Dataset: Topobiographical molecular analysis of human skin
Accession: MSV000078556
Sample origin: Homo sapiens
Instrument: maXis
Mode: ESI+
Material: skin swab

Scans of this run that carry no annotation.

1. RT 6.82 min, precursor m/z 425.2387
- 133.086 (37)
- 229.192 (30)
- 238.952 (31)
- 239.149 (62)
- 240.153 (47)
- 257.148 (30)
- 261.107 (26)
- 271.160 (19)
- 273.267 (27)
- 281.142 (19)
- 309.138 (30)
- 312.268 (44)
- 318.191 (38)
- 319.199 (31)
- 329.204 (36)
- 338.114 (23)
- 347.313 (21)
- 365.194 (100)
- 366.195 (70)
- 385.178 (33)
- 407.336 (30)
- 422.373 (23)
- 423.269 (22)
- 423.393 (21)

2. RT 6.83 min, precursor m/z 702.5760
- 111.043 (14)
- 111.119 (12)
- 132.064 (12)
- 133.085 (37)
- 161.106 (11)
- 166.083 (12)
- 177.112 (49)
- 183.211 (11)
- 217.167 (14)
- 221.139 (15)
- 265.163 (21)
- 283.263 (61)
- 308.698 (12)
- 309.189 (29)
- 315.288 (20)
- 346.699 (15)
- 352.975 (12)
- 397.243 (18)
- 415.244 (16)
- 441.265 (13)
- 459.280 (12)
- 499.301 (13)
- 503.308 (36)
- 504.313 (12)
- 515.851 (12)
- 552.253 (14)
- 576.376 (12)
- 646.748 (14)
- 658.434 (18)
- 667.814 (14)
- 685.509 (100)
- 686.512 (57)
- 687.507 (13)
- 694.961 (20)
- 695.451 (18)
- 697.951 (15)

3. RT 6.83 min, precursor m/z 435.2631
- 105.069 (5)
- 123.132 (5)
- 127.149 (6)
- 133.087 (8)
- 135.118 (6)
- 151.093 (9)
- 153.051 (5)
- 177.113 (12)
- 183.214 (5)
- 195.129 (6)
- 221.134 (4)
- 227.240 (5)
- 239.150 (83)
- 244.128 (5)
- 269.214 (5)
- 271.260 (4)
- 315.286 (5)
- 341.216 (6)
- 355.188 (4)
- 355.283 (100)
- 356.284 (41)
- 357.290 (4)
- 412.148 (5)
- 413.218 (6)
- 421.206 (5)
- 421.352 (84)
- 422.361 (11)
- 433.292 (8)

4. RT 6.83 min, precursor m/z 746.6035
- 110.036 (11)
- 133.087 (24)
- 177.110 (17)
- 199.048 (11)
- 215.130 (11)
- 243.824 (11)
- 266.185 (11)
- 277.100 (11)
- 283.262 (100)
- 284.265 (25)
- 287.149 (14)
- 307.260 (11)
- 309.271 (18)
- 349.183 (16)
- 355.278 (11)
- 424.398 (11)
- 446.892 (11)
- 481.264 (18)
- 501.217 (12)
- 547.336 (24)
- 567.342 (12)
- 603.410 (16)
- 720.452 (11)
- 729.537 (31)
- 730.465 (29)
- 730.537 (24)
- 730.955 (19)
- 731.484 (13)
- 731.565 (12)
- 738.987 (53)
- 739.494 (31)
- 739.985 (22)
- 740.488 (14)
- 741.464 (56)
- 741.958 (28)
- 742.839 (11)

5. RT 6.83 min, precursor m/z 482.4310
- 111.071 (6)
- 113.132 (4)
- 117.093 (5)
- 133.085 (17)
- 152.101 (5)
- 177.112 (10)
- 178.115 (4)
- 183.209 (7)
- 191.183 (4)
- 195.127 (6)
- 199.119 (4)
- 218.117 (6)
- 219.129 (4)
- 221.139 (6)
- 227.243 (4)
- 239.143 (5)
- 255.234 (8)
- 256.239 (4)
- 265.159 (6)
- 271.264 (4)
- 283.129 (5)
- 283.175 (61)
- 284.177 (22)
- 302.200 (4)
- 315.289 (10)
- 316.288 (4)
- 316.318 (5)
- 327.791 (4)
- 381.208 (5)
- 403.272 (4)
- 404.227 (6)
- 410.853 (4)
- 418.696 (5)
- 421.344 (7)
- 465.378 (100)
- 466.387 (29)

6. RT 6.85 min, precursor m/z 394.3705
- 107.070 (9)
- 113.060 (6)
- 133.087 (23)
- 148.055 (7)
- 151.095 (7)
- 177.112 (16)
- 178.112 (7)
- 184.212 (9)
- 189.130 (7)
- 195.123 (100)
- 196.123 (8)
- 197.130 (9)
- 218.967 (7)
- 227.228 (7)
- 255.305 (7)
- 271.258 (5)
- 297.076 (7)
- 333.293 (7)
- 377.327 (85)
- 378.330 (28)

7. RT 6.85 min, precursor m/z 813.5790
- 133.085 (9)
- 137.067 (5)
- 157.089 (5)
- 166.095 (7)
- 177.115 (11)
- 210.120 (6)
- 249.871 (5)
- 255.232 (12)
- 283.264 (100)
- 284.267 (9)
- 287.146 (5)
- 305.158 (8)
- 311.295 (6)
- 327.203 (6)
- 349.187 (5)
- 355.278 (5)
- 419.221 (9)
- 463.258 (6)
- 481.261 (7)
- 508.274 (5)
- 569.321 (7)
- 577.120 (6)
- 587.407 (6)
- 694.205 (5)
- 730.927 (5)
- 759.918 (5)
- 774.464 (11)
- 775.949 (5)
- 786.408 (6)
- 791.808 (5)
- 805.078 (7)
- 805.538 (12)
- 808.539 (5)
- 809.840 (8)
- 811.827 (5)

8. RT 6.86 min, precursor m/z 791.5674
- 95.076 (7)
- 133.088 (17)
- 177.111 (15)
- 199.980 (7)
- 217.104 (7)
- 219.125 (8)
- 239.143 (7)
- 283.173 (7)
- 283.263 (100)
- 284.265 (27)
- 406.460 (7)
- 437.234 (13)
- 447.274 (7)
- 569.333 (7)
- 577.789 (7)
- 606.960 (7)
- 725.396 (9)
- 732.654 (7)
- 741.841 (7)
- 742.329 (7)
- 752.459 (9)
- 753.475 (9)
- 764.847 (8)
- 783.024 (15)
- 783.501 (8)
- 786.036 (7)
- 787.960 (11)
- 789.424 (7)

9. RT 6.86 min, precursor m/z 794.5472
- 99.040 (5)
- 101.059 (6)
- 109.099 (5)
- 133.084 (16)
- 134.090 (8)
- 177.108 (11)
- 239.240 (7)
- 243.122 (7)
- 261.132 (12)
- 262.017 (6)
- 283.262 (100)
- 284.266 (29)
- 288.189 (5)
- 309.274 (5)
- 374.195 (5)
- 437.281 (5)
- 481.276 (7)
- 503.244 (7)
- 525.290 (15)
- 569.315 (6)
- 587.407 (6)
- 697.358 (5)
- 708.438 (7)
- 722.732 (5)
- 752.966 (10)
- 769.428 (5)
- 783.512 (7)
- 784.012 (8)
- 785.492 (7)
- 790.581 (8)
- 791.366 (6)
- 791.524 (37)
- 792.027 (45)
- 792.524 (29)
- 792.612 (7)
- 793.033 (21)

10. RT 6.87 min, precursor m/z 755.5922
- 111.044 (10)
- 115.080 (8)
- 133.086 (35)
- 157.123 (47)
- 158.122 (20)
- 164.049 (9)
- 174.000 (9)
- 175.134 (14)
- 177.111 (12)
- 195.121 (8)
- 204.012 (8)
- 215.164 (30)
- 216.169 (11)
- 240.240 (9)
- 265.162 (13)
- 273.205 (14)
- 283.262 (100)
- 284.266 (29)
- 285.122 (8)
- 300.181 (8)
- 309.230 (8)
- 375.212 (12)
- 433.365 (8)
- 461.313 (8)
- 465.356 (9)
- 605.888 (8)
- 629.202 (8)
- 633.433 (10)
- 658.510 (8)
- 688.929 (11)
- 730.943 (9)
- 745.506 (9)
- 752.455 (40)
- 752.516 (15)
- 752.953 (24)
- 753.463 (13)

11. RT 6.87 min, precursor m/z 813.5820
- 95.055 (7)
- 111.048 (6)
- 122.066 (8)
- 133.086 (30)
- 155.072 (7)
- 157.084 (6)
- 177.110 (9)
- 243.123 (13)
- 283.263 (100)
- 284.263 (22)
- 285.266 (6)
- 309.243 (6)
- 327.201 (9)
- 356.277 (5)
- 375.197 (6)
- 419.218 (9)
- 501.254 (6)
- 650.849 (6)
- 663.837 (6)
- 694.786 (8)
- 720.473 (7)
- 730.454 (5)
- 730.940 (6)
- 774.947 (8)
- 781.442 (6)
- 801.972 (6)
- 805.025 (10)
- 806.014 (9)
- 806.471 (6)
- 807.990 (9)
- 809.487 (8)
- 810.973 (9)
- 811.533 (6)

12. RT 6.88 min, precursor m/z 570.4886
- 127.144 (3)
- 133.086 (22)
- 134.092 (2)
- 141.163 (5)
- 146.099 (2)
- 177.111 (17)
- 183.210 (4)
- 221.136 (10)
- 223.153 (3)
- 227.236 (3)
- 237.133 (2)
- 265.162 (5)
- 271.259 (10)
- 272.263 (3)
- 283.176 (5)
- 283.265 (6)
- 290.062 (2)
- 309.190 (2)
- 309.278 (3)
- 315.288 (8)
- 316.291 (4)
- 353.221 (6)
- 357.291 (2)
- 359.309 (5)
- 371.228 (57)
- 372.231 (12)
- 421.351 (3)
- 435.255 (2)
- 509.406 (4)
- 522.273 (2)
- 553.432 (100)
- 554.434 (28)
- 555.434 (8)
- 564.670 (2)
- 568.336 (4)
- 568.688 (2)

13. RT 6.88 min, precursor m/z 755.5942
- 99.080 (15)
- 118.093 (8)
- 157.120 (41)
- 158.130 (11)
- 175.095 (9)
- 177.113 (21)
- 215.165 (22)
- 233.178 (12)
- 243.153 (9)
- 251.189 (9)
- 265.164 (9)
- 273.205 (14)
- 274.211 (9)
- 283.263 (100)
- 284.260 (17)
- 287.852 (9)
- 327.213 (9)
- 371.230 (8)
- 407.310 (16)
- 416.257 (9)
- 479.287 (8)
- 509.283 (9)
- 531.281 (9)
- 587.069 (9)
- 587.377 (9)
- 641.379 (8)
- 717.126 (9)
- 721.386 (8)
- 734.964 (8)
- 751.452 (9)
- 751.504 (9)
- 752.456 (34)
- 752.563 (8)
- 752.952 (43)
- 753.468 (20)
- 754.043 (10)

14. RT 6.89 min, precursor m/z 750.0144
- 113.062 (7)
- 131.068 (17)
- 133.084 (17)
- 147.104 (7)
- 173.075 (10)
- 200.090 (7)
- 283.184 (9)
- 283.263 (100)
- 284.267 (30)
- 287.150 (9)
- 303.865 (8)
- 305.148 (7)
- 337.107 (8)
- 365.130 (7)
- 375.211 (13)
- 394.212 (10)
- 435.222 (8)
- 612.838 (10)
- 621.432 (8)
- 626.378 (8)
- 635.311 (8)
- 708.413 (12)
- 709.437 (7)
- 730.551 (9)
- 738.984 (10)
- 739.999 (10)
- 740.473 (10)
- 741.463 (8)
- 746.560 (21)
- 747.498 (57)
- 747.561 (21)
- 748.001 (75)
- 748.425 (9)
- 748.503 (34)

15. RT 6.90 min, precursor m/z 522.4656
- 89.060 (6)
- 118.095 (6)
- 133.084 (24)
- 145.121 (100)
- 146.126 (8)
- 161.076 (6)
- 175.098 (6)
- 177.113 (36)
- 186.129 (6)
- 215.130 (6)
- 217.178 (21)
- 218.111 (6)
- 224.137 (6)
- 233.171 (7)
- 263.151 (7)
- 271.237 (7)
- 271.262 (12)
- 276.147 (6)
- 283.169 (8)
- 283.263 (19)
- 284.271 (9)
- 289.238 (9)
- 315.289 (14)
- 320.180 (7)
- 327.151 (6)
- 327.201 (85)
- 353.155 (6)
- 371.240 (6)
- 383.190 (7)
- 421.348 (7)
- 443.332 (8)
- 465.250 (6)
- 506.426 (6)
- 508.312 (6)
- 509.403 (83)
- 514.366 (7)

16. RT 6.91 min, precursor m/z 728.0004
- 89.058 (8)
- 95.092 (6)
- 155.179 (7)
- 191.041 (7)
- 255.231 (40)
- 264.142 (7)
- 277.189 (8)
- 283.263 (100)
- 284.264 (26)
- 287.147 (10)
- 306.153 (7)
- 327.065 (8)
- 399.166 (8)
- 435.131 (7)
- 511.269 (9)
- 561.872 (7)
- 570.453 (6)
- 617.404 (7)
- 619.713 (8)
- 669.140 (7)
- 672.600 (9)
- 702.575 (7)
- 715.444 (6)
- 716.970 (16)
- 717.464 (10)
- 719.946 (12)
- 720.041 (7)
- 724.754 (10)
- 725.489 (44)
- 725.981 (8)
- 726.489 (20)

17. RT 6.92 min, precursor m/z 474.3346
- 113.134 (8)
- 133.085 (9)
- 151.097 (8)
- 165.126 (10)
- 177.111 (13)
- 181.122 (8)
- 189.034 (8)
- 189.103 (8)
- 193.118 (8)
- 195.124 (30)
- 196.133 (8)
- 218.958 (8)
- 221.134 (9)
- 223.173 (8)
- 248.086 (8)
- 264.048 (6)
- 271.263 (22)
- 315.184 (12)
- 325.086 (8)
- 329.196 (9)
- 341.184 (10)
- 347.932 (8)
- 349.674 (11)
- 377.326 (100)
- 378.330 (24)
- 379.328 (12)
- 394.352 (14)
- 395.142 (12)
- 395.366 (8)
- 410.180 (8)
- 411.155 (17)
- 422.271 (8)
- 439.298 (10)
- 440.242 (9)
- 454.189 (10)

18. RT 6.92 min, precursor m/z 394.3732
- 107.070 (4)
- 114.142 (5)
- 117.095 (5)
- 127.151 (5)
- 133.086 (44)
- 134.083 (4)
- 141.113 (4)
- 141.163 (8)
- 145.097 (4)
- 151.094 (8)
- 177.112 (15)
- 183.213 (7)
- 184.213 (8)
- 195.123 (100)
- 196.128 (19)
- 197.128 (4)
- 207.168 (4)
- 269.169 (4)
- 277.248 (4)
- 349.298 (5)
- 377.324 (54)
- 378.331 (23)
- 379.334 (9)

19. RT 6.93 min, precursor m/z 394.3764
- 107.068 (2)
- 113.134 (3)
- 133.086 (15)
- 141.106 (2)
- 151.075 (3)
- 151.098 (4)
- 173.085 (2)
- 177.114 (11)
- 178.118 (3)
- 179.122 (3)
- 183.208 (2)
- 184.211 (4)
- 189.042 (3)
- 195.123 (100)
- 196.124 (10)
- 197.123 (5)
- 198.126 (3)
- 207.139 (3)
- 223.111 (3)
- 249.042 (2)
- 260.811 (2)
- 279.231 (3)
- 295.191 (3)
- 315.282 (2)
- 323.014 (2)
- 333.291 (2)
- 377.326 (61)
- 378.327 (15)
- 379.334 (2)
- 392.788 (3)

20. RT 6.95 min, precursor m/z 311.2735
- 91.051 (91)
- 99.078 (91)
- 112.087 (83)
- 134.994 (100)
- 149.100 (96)
- 153.110 (83)
- 202.083 (83)
- 204.956 (96)
- 206.931 (100)
- 251.234 (83)
- 258.185 (91)
- 275.939 (91)
- 293.215 (74)
- 308.897 (83)
- 309.128 (65)
- 309.177 (83)

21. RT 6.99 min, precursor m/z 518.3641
- 117.090 (10)
- 165.024 (7)
- 165.139 (5)
- 177.091 (6)
- 177.112 (6)
- 178.097 (8)
- 183.208 (6)
- 189.078 (5)
- 204.154 (5)
- 233.169 (6)
- 262.181 (6)
- 265.048 (5)
- 267.969 (5)
- 281.247 (7)
- 291.724 (5)
- 333.295 (5)
- 349.261 (6)
- 357.096 (5)
- 357.188 (5)
- 362.035 (5)
- 377.332 (6)
- 383.311 (5)
- 384.975 (5)
- 397.254 (5)
- 421.350 (100)
- 422.357 (30)
- 423.367 (6)
- 438.376 (35)
- 439.381 (8)
- 464.804 (5)
- 480.128 (6)
- 498.501 (6)
- 511.808 (6)
- 512.902 (6)
- 515.360 (9)
- 516.356 (5)

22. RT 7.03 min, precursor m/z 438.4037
- 97.099 (4)
- 113.133 (9)
- 117.089 (4)
- 127.144 (4)
- 133.085 (34)
- 134.090 (4)
- 135.095 (4)
- 151.095 (11)
- 169.200 (6)
- 177.112 (7)
- 178.118 (5)
- 183.208 (9)
- 184.210 (3)
- 195.122 (5)
- 222.139 (4)
- 227.238 (5)
- 239.148 (54)
- 240.152 (13)
- 240.892 (4)
- 241.149 (3)
- 243.119 (5)
- 260.147 (4)
- 271.260 (14)
- 273.269 (6)
- 295.016 (4)
- 315.287 (7)
- 316.296 (4)
- 333.302 (3)
- 377.328 (4)
- 381.324 (4)
- 397.028 (5)
- 421.352 (100)
- 421.450 (4)
- 422.354 (32)
- 423.355 (4)

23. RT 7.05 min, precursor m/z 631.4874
- 111.044 (43)
- 133.086 (39)
- 155.097 (38)
- 261.112 (79)
- 277.212 (33)
- 289.193 (38)
- 295.693 (34)
- 305.170 (33)
- 309.280 (56)
- 311.295 (52)
- 337.109 (38)
- 340.218 (38)
- 363.845 (34)
- 368.224 (48)
- 402.239 (33)
- 409.128 (84)
- 410.160 (31)
- 421.312 (31)
- 422.995 (41)
- 504.735 (39)
- 507.200 (49)
- 557.385 (38)
- 611.403 (29)
- 614.099 (38)
- 619.887 (39)
- 623.440 (44)
- 623.674 (36)
- 624.915 (33)
- 626.140 (38)
- 628.894 (33)
- 628.949 (33)
- 629.235 (100)
- 629.345 (36)

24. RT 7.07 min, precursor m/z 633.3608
- 116.086 (51)
- 133.081 (45)
- 142.940 (85)
- 160.991 (43)
- 166.091 (43)
- 199.003 (45)
- 221.128 (55)
- 222.141 (55)
- 232.130 (49)
- 236.219 (47)
- 237.072 (45)
- 239.085 (62)
- 239.146 (47)
- 283.179 (43)
- 284.271 (49)
- 295.687 (49)
- 302.062 (49)
- 309.187 (47)
- 309.283 (45)
- 311.302 (89)
- 319.146 (51)
- 320.137 (60)
- 334.176 (43)
- 370.830 (43)
- 386.256 (47)
- 502.313 (51)
- 513.387 (100)
- 514.380 (57)
- 581.399 (51)
- 616.027 (49)
- 624.450 (72)
- 629.393 (47)
- 630.251 (70)
- 630.840 (53)
- 631.449 (96)
- 631.698 (47)

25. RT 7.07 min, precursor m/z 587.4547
- 131.070 (53)
- 133.087 (84)
- 134.091 (30)
- 166.093 (33)
- 173.081 (37)
- 177.105 (32)
- 178.118 (37)
- 215.145 (27)
- 230.156 (34)
- 239.153 (29)
- 243.152 (29)
- 265.164 (30)
- 279.235 (27)
- 317.171 (29)
- 337.228 (27)
- 339.719 (30)
- 375.192 (29)
- 388.079 (29)
- 484.075 (29)
- 509.410 (68)
- 554.400 (34)
- 563.286 (32)
- 567.357 (32)
- 567.466 (33)
- 570.401 (27)
- 578.911 (92)
- 579.413 (100)
- 579.919 (32)
- 581.386 (55)
- 585.387 (33)

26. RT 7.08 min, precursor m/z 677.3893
- 133.086 (23)
- 142.939 (18)
- 177.124 (12)
- 209.795 (14)
- 239.091 (40)
- 248.810 (14)
- 249.221 (12)
- 256.158 (12)
- 259.972 (12)
- 265.101 (29)
- 270.841 (13)
- 283.263 (33)
- 309.276 (24)
- 311.226 (12)
- 311.280 (20)
- 314.203 (17)
- 337.101 (39)
- 338.080 (14)
- 365.135 (61)
- 372.254 (12)
- 377.256 (12)
- 379.247 (16)
- 389.086 (12)
- 467.054 (12)
- 509.365 (12)
- 557.405 (100)
- 558.409 (34)
- 560.420 (12)
- 576.413 (16)
- 577.421 (18)
- 598.486 (12)
- 625.394 (13)
- 627.429 (12)
- 629.892 (20)
- 649.741 (14)
- 675.460 (85)

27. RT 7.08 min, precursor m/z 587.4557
- 113.130 (25)
- 131.036 (21)
- 133.087 (80)
- 144.079 (34)
- 177.114 (22)
- 199.130 (20)
- 208.151 (24)
- 210.089 (23)
- 223.144 (20)
- 279.232 (20)
- 283.261 (25)
- 283.297 (21)
- 329.303 (23)
- 334.205 (23)
- 347.770 (23)
- 361.718 (26)
- 384.971 (28)
- 509.404 (81)
- 565.332 (23)
- 565.796 (23)
- 570.369 (23)
- 574.354 (23)
- 578.706 (23)
- 578.911 (24)
- 579.413 (100)
- 581.388 (38)
- 581.720 (27)
- 583.376 (22)
- 584.432 (28)
- 584.707 (21)
- 585.447 (31)
- 585.901 (23)

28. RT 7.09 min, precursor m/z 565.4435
- 102.067 (20)
- 117.088 (17)
- 124.079 (20)
- 146.093 (34)
- 179.114 (17)
- 199.124 (15)
- 274.179 (16)
- 295.690 (20)
- 311.247 (17)
- 329.309 (16)
- 333.192 (20)
- 337.093 (15)
- 352.267 (19)
- 363.175 (17)
- 393.195 (16)
- 394.304 (15)
- 447.246 (15)
- 461.254 (15)
- 465.272 (15)
- 477.323 (20)
- 483.410 (16)
- 505.902 (16)
- 507.505 (16)
- 508.724 (17)
- 510.496 (15)
- 516.863 (15)
- 525.291 (16)
- 556.893 (100)
- 557.394 (80)
- 557.501 (17)
- 557.900 (45)
- 558.348 (15)
- 558.405 (26)
- 560.370 (16)
- 562.858 (20)

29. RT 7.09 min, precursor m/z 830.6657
- 101.093 (45)
- 117.090 (36)
- 121.104 (48)
- 157.121 (100)
- 158.130 (67)
- 169.097 (48)
- 215.163 (88)
- 230.163 (50)
- 232.191 (55)
- 233.180 (52)
- 259.155 (45)
- 281.246 (83)
- 306.174 (55)
- 311.287 (33)
- 350.262 (50)
- 356.777 (45)
- 447.321 (90)
- 463.319 (59)
- 482.262 (36)
- 487.835 (48)
- 501.329 (50)
- 571.314 (45)
- 579.904 (55)
- 639.403 (59)
- 656.473 (55)
- 657.339 (45)
- 740.079 (57)
- 793.525 (69)
- 813.583 (55)
- 820.172 (55)
- 823.529 (52)
- 824.157 (59)
- 827.506 (40)
- 828.031 (52)

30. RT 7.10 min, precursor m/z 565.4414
- 133.086 (18)
- 146.096 (13)
- 166.127 (11)
- 175.096 (12)
- 233.164 (11)
- 249.127 (11)
- 253.169 (12)
- 318.202 (11)
- 329.310 (10)
- 330.309 (18)
- 333.188 (18)
- 349.776 (13)
- 363.816 (11)
- 369.690 (11)
- 371.784 (12)
- 376.750 (12)
- 434.688 (11)
- 485.787 (11)
- 487.357 (13)
- 505.415 (10)
- 505.809 (12)
- 517.858 (11)
- 527.782 (11)
- 539.429 (13)
- 548.387 (12)
- 549.673 (11)
- 556.895 (100)
- 557.397 (56)
- 557.910 (17)
- 559.380 (21)
- 559.884 (33)
- 560.344 (11)
- 560.469 (10)
- 562.354 (13)
- 562.495 (11)
- 563.361 (11)

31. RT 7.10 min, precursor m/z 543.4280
- 111.073 (18)
- 111.115 (14)
- 113.125 (19)
- 117.093 (15)
- 122.062 (17)
- 124.083 (18)
- 125.097 (15)
- 133.085 (32)
- 134.085 (15)
- 177.114 (23)
- 178.118 (15)
- 182.091 (15)
- 327.770 (17)
- 373.339 (16)
- 397.750 (19)
- 429.279 (15)
- 437.287 (28)
- 480.495 (16)
- 516.814 (20)
- 531.777 (15)
- 534.891 (98)
- 535.389 (100)
- 535.886 (27)
- 536.391 (15)
- 536.884 (19)
- 537.362 (58)
- 540.335 (17)
- 541.416 (15)

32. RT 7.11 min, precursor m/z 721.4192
- 131.011 (26)
- 142.939 (22)
- 166.093 (27)
- 205.085 (22)
- 221.188 (22)
- 240.085 (21)
- 265.126 (21)
- 283.264 (24)
- 299.153 (22)
- 302.692 (32)
- 307.177 (23)
- 312.291 (22)
- 333.251 (21)
- 357.277 (26)
- 375.898 (21)
- 386.436 (23)
- 397.215 (24)
- 436.298 (25)
- 505.009 (26)
- 509.123 (30)
- 541.354 (27)
- 597.458 (21)
- 601.428 (100)
- 602.434 (76)
- 602.542 (22)
- 621.449 (73)
- 622.458 (27)
- 641.494 (35)
- 642.483 (23)
- 655.129 (23)
- 665.382 (23)
- 689.422 (21)
- 710.461 (23)
- 711.346 (24)
- 714.797 (24)
- 718.469 (32)

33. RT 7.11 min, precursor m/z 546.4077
- 109.062 (11)
- 113.130 (17)
- 118.963 (10)
- 133.086 (18)
- 146.088 (11)
- 177.106 (16)
- 219.126 (12)
- 221.140 (15)
- 261.130 (10)
- 266.169 (12)
- 276.154 (11)
- 289.161 (10)
- 308.217 (10)
- 318.720 (9)
- 333.184 (15)
- 377.205 (13)
- 406.240 (11)
- 428.760 (11)
- 436.784 (10)
- 448.706 (11)
- 450.278 (10)
- 487.308 (10)
- 493.322 (10)
- 534.882 (50)
- 535.385 (42)
- 535.887 (38)
- 536.892 (10)
- 537.359 (28)
- 537.863 (35)
- 543.398 (90)
- 543.901 (100)
- 544.400 (48)
- 544.902 (16)

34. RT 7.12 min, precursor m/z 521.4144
- 102.069 (7)
- 124.079 (7)
- 133.087 (33)
- 177.113 (11)
- 180.960 (6)
- 276.156 (10)
- 279.092 (7)
- 285.270 (7)
- 295.687 (7)
- 308.241 (6)
- 309.684 (7)
- 333.190 (7)
- 373.934 (7)
- 376.233 (7)
- 381.437 (7)
- 414.759 (7)
- 458.333 (7)
- 469.837 (6)
- 490.850 (6)
- 504.356 (6)
- 512.686 (7)
- 512.781 (6)
- 512.872 (100)
- 513.374 (36)
- 513.876 (22)
- 514.380 (13)
- 515.348 (26)
- 515.849 (23)

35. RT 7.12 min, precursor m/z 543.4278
- 115.077 (14)
- 133.084 (27)
- 177.110 (20)
- 197.059 (15)
- 242.194 (17)
- 248.205 (14)
- 274.178 (26)
- 295.688 (16)
- 298.170 (16)
- 333.194 (19)
- 416.072 (15)
- 428.261 (13)
- 436.779 (14)
- 439.759 (15)
- 444.873 (16)
- 466.160 (19)
- 492.355 (16)
- 492.858 (14)
- 493.375 (16)
- 494.844 (26)
- 495.348 (21)
- 497.321 (14)
- 497.814 (14)
- 505.866 (14)
- 521.007 (14)
- 532.033 (16)
- 534.880 (100)
- 535.386 (62)
- 535.891 (25)
- 537.867 (31)
- 538.118 (18)
- 538.367 (15)
- 540.358 (14)
- 541.298 (14)
- 541.362 (16)
- 541.411 (15)

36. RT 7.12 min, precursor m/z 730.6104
- 105.075 (30)
- 115.113 (30)
- 173.152 (57)
- 175.135 (44)
- 185.787 (38)
- 201.143 (33)
- 231.195 (100)
- 233.172 (30)
- 267.208 (37)
- 269.106 (33)
- 283.266 (25)
- 289.237 (48)
- 310.223 (33)
- 311.291 (30)
- 314.841 (30)
- 351.655 (38)
- 351.718 (49)
- 405.315 (32)
- 425.299 (22)
- 426.322 (35)
- 467.965 (40)
- 469.954 (32)
- 531.314 (30)
- 649.887 (30)
- 697.578 (37)
- 713.546 (41)
- 714.545 (40)
- 716.543 (24)
- 723.808 (32)
- 725.467 (32)
- 726.436 (30)
- 727.528 (25)

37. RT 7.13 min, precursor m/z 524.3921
- 102.066 (15)
- 133.085 (16)
- 210.119 (10)
- 221.139 (15)
- 252.167 (9)
- 274.175 (11)
- 318.698 (10)
- 352.251 (10)
- 371.248 (13)
- 377.228 (10)
- 383.739 (10)
- 394.303 (10)
- 406.749 (10)
- 414.760 (10)
- 415.259 (16)
- 417.238 (16)
- 428.257 (15)
- 473.325 (12)
- 505.316 (11)
- 512.870 (67)
- 513.374 (56)
- 513.879 (15)
- 514.375 (14)
- 515.348 (38)
- 515.725 (9)
- 515.854 (53)
- 516.351 (22)
- 516.851 (15)
- 521.384 (100)
- 521.884 (94)
- 522.328 (10)
- 522.391 (50)

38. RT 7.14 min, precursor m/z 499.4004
- 97.099 (8)
- 102.069 (6)
- 133.085 (19)
- 177.113 (12)
- 230.156 (5)
- 265.165 (8)
- 276.162 (5)
- 295.687 (7)
- 309.185 (5)
- 329.306 (5)
- 333.188 (6)
- 334.191 (7)
- 384.232 (10)
- 391.190 (7)
- 392.750 (8)
- 393.252 (5)
- 395.232 (7)
- 437.827 (5)
- 448.340 (5)
- 450.812 (10)
- 451.312 (5)
- 481.266 (6)
- 481.349 (5)
- 482.344 (6)
- 483.863 (4)
- 490.858 (100)
- 491.359 (68)
- 491.864 (15)
- 492.364 (5)
- 492.861 (6)
- 493.337 (52)
- 493.834 (11)
- 494.341 (5)
- 497.359 (10)

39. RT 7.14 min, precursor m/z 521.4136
- 102.066 (10)
- 131.109 (11)
- 133.086 (16)
- 170.114 (8)
- 210.120 (9)
- 224.134 (9)
- 232.127 (9)
- 261.107 (9)
- 285.284 (11)
- 307.257 (13)
- 334.194 (9)
- 343.250 (9)
- 373.703 (9)
- 395.730 (10)
- 399.261 (9)
- 414.763 (9)
- 426.745 (10)
- 439.217 (10)
- 470.351 (14)
- 470.846 (11)
- 473.326 (15)
- 473.823 (9)
- 475.309 (15)
- 475.812 (17)
- 480.228 (10)
- 481.331 (10)
- 482.178 (9)
- 505.399 (11)
- 512.871 (100)
- 513.373 (52)
- 513.872 (21)
- 514.399 (9)
- 515.352 (37)
- 515.852 (15)
- 517.356 (9)
- 519.302 (9)

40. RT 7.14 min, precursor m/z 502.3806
- 117.092 (9)
- 133.086 (31)
- 134.087 (17)
- 177.108 (10)
- 188.103 (14)
- 199.124 (9)
- 221.137 (12)
- 232.131 (11)
- 285.278 (9)
- 329.684 (11)
- 378.206 (8)
- 383.264 (9)
- 384.232 (13)
- 392.748 (19)
- 395.227 (9)
- 395.725 (13)
- 421.193 (13)
- 429.286 (9)
- 439.210 (9)
- 450.808 (11)
- 459.285 (12)
- 481.266 (16)
- 490.861 (87)
- 491.360 (72)
- 491.861 (39)
- 492.355 (12)
- 493.337 (51)
- 493.838 (33)
- 494.338 (25)
- 499.370 (93)
- 499.870 (100)
- 500.376 (28)
